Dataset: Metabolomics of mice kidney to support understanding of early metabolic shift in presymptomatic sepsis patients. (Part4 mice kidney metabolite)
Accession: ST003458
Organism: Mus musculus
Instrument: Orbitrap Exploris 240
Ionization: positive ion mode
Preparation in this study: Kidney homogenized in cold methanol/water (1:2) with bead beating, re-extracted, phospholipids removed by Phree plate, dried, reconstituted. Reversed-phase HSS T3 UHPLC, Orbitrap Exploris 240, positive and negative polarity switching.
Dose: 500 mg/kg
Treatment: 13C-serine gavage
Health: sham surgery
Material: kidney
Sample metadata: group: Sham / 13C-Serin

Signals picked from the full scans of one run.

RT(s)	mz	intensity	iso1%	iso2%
528	841.653	3.0e6	-	-
528	879.551	2.3e6	49	-
528	132.958	2.3e6	-	-
528	467.239	2.1e6	25	-
528	91.738	2.0e6	-	-
529	435.302	1.2e7	30	5
529	202.078	3.4e6	11	-
529	315.301	1.8e6	-	-
530	783.553	1.9e6	52	-
530	331.248	1.2e7	17	-
531	371.240	1.6e7	21	3
531	313.143	7.4e6	21	-
531	91.054	3.5e6	8	-
532	205.086	5.1e6	13	-
532	149.023	7.3e6	9	-
533	279.159	6.6e6	17	-
533	244.227	5.8e6	15	-
535	259.190	5.0e6	16	-
536	87.080	2.7e7	-	-
536	200.201	1.1e7	13	-
536	389.112	3.5e6	33	19
536	297.082	3.2e6	-	-
537	149.023	1.2e7	11	-
538	205.086	1.3e7	13	-
538	279.159	1.3e7	18	-
538	163.039	4.1e6	9	-
538	301.141	3.8e6	16	-
540	185.117	2.2e6	-	-
543	297.204	3.3e6	16	-
543	257.211	3.7e6	17	-
543	191.085	2.4e6	18	-
543	233.190	2.3e6	18	-
545	371.240	7.5e7	20	3
545	331.248	3.8e7	20	2
545	87.080	2.9e7	-	-
545	349.259	1.3e7	21	3
545	366.285	8.8e6	20	3
545	387.215	4.2e6	21	7
548	416.367	2.5e6	31	-
549	440.268	2.4e6	21	-
